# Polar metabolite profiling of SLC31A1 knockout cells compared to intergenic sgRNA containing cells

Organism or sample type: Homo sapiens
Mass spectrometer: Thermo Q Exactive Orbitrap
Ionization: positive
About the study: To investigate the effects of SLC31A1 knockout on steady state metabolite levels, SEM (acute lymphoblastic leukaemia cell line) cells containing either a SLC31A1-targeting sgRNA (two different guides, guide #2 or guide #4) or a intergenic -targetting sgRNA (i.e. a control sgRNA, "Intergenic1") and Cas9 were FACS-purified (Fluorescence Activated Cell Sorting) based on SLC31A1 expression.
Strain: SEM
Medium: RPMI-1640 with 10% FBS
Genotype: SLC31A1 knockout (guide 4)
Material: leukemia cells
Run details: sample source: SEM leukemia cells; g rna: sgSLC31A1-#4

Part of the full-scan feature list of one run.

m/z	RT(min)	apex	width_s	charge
256.100	7.96	2.9e5	22	-
143.053	7.96	2.8e5	36	-
251.102	7.96	2.5e5	8	-
390.102	7.96	2.4e5	29	-
304.113	7.96	2.4e5	30	-
212.177	7.96	2.2e5	8	-
139.087	7.96	2.2e5	8	-
148.060	7.98	1.7e6	16	-
318.129	7.98	1.0e6	15	-
165.066	7.98	9.8e5	15	-
224.103	7.98	5.8e5	14	-
403.084	7.98	4.6e5	25	-
325.103	7.98	3.7e5	56	-
315.129	7.98	3.7e5	6	-
209.056	7.98	3.1e5	33	-
194.092	7.98	2.7e5	8	-
383.217	7.98	2.7e5	51	-
372.091	7.98	2.4e5	26	-
218.113	7.98	2.4e5	6	-
176.055	8.00	1.1e6	13	-
240.087	8.00	7.0e5	23	-
277.111	8.00	3.9e5	36	-
375.150	8.00	3.8e5	32	-
264.071	8.00	3.8e5	26	-
154.098	8.00	3.5e5	20	-
184.108	8.00	2.8e5	12	-
158.081	8.02	1.3e6	18	-
112.039	8.02	1.1e6	32	-
172.024	8.02	6.0e5	17	-
300.107	8.02	5.2e5	29	-
277.089	8.02	3.0e5	7	-
335.117	8.02	2.8e5	12	-
335.144	8.02	2.8e5	68	-
258.058	8.04	1.2e6	14	-
190.035	8.04	1.0e6	30	-
188.055	8.04	9.5e5	20	-
147.029	8.04	7.3e5	30	-
293.106	8.04	7.2e5	31	-
345.092	8.04	4.3e5	17	-
320.145	8.04	4.0e5	32	-
240.107	8.04	3.9e5	26	-
357.129	8.04	3.5e5	29	-
408.113	8.04	2.3e5	10	-
363.091	8.04	2.1e5	8	-
218.066	8.05	1.5e6	17	-
215.052	8.05	1.3e6	9	-
200.103	8.05	1.1e6	18	-
157.050	8.05	6.6e5	13	-
345.080	8.05	4.7e5	18	-
317.047	8.05	4.4e5	13	-
213.094	8.05	3.8e5	15	-
252.127	8.05	3.8e5	32	-
312.071	8.05	3.5e5	25	-
233.077	8.05	3.2e5	15	-
215.094	8.05	3.0e5	30	-
305.106	8.05	2.4e5	24	-
422.032	8.07	1.7e6	13	1
287.076	8.07	1.1e6	15	-
199.108	8.07	7.5e5	14	-
270.097	8.07	7.5e5	39	-
386.994	8.07	6.9e5	14	-
266.066	8.07	6.1e5	12	-
346.124	8.07	4.6e5	26	-
182.092	8.07	3.5e5	18	-
312.092	8.07	3.5e5	9	-
247.100	8.07	2.7e5	30	-
378.139	8.07	2.6e5	21	-
375.139	8.07	2.6e5	17	-
244.094	8.07	2.6e5	12	-
273.059	8.07	2.2e5	15	-
426.987	8.09	6.2e5	10	-
302.098	8.09	5.0e5	14	-
810.131	8.09	4.9e5	10	-
195.037	8.09	4.4e5	9	-
275.075	8.09	3.6e5	30	-
373.074	8.09	3.4e5	10	-
143.045	8.09	3.1e5	13	-
125.035	8.09	2.9e5	8	-
317.097	8.09	2.5e5	33	-
131.082	8.09	2.5e5	10	-
256.092	8.09	2.5e5	26	-
272.124	8.09	2.5e5	18	-
396.113	8.09	2.5e5	14	-
206.066	8.11	1.6e6	13	-
239.102	8.11	1.1e6	24	-
306.075	8.11	7.6e5	16	-
385.128	8.11	5.1e5	14	-
265.082	8.11	3.0e5	22	-
213.123	8.11	2.8e5	18	-
250.051	8.11	2.7e5	17	-
246.058	8.13	1.9e6	9	-
146.045	8.13	4.2e5	24	-
195.076	8.13	3.7e5	44	-
281.076	8.13	3.5e5	41	-
262.032	8.13	3.4e5	5	-
327.008	8.13	3.4e5	56	-
332.108	8.13	3.0e5	20	-
282.060	8.13	2.9e5	10	-
434.129	8.13	2.3e5	8	-
414.102	8.13	2.3e5	13	-
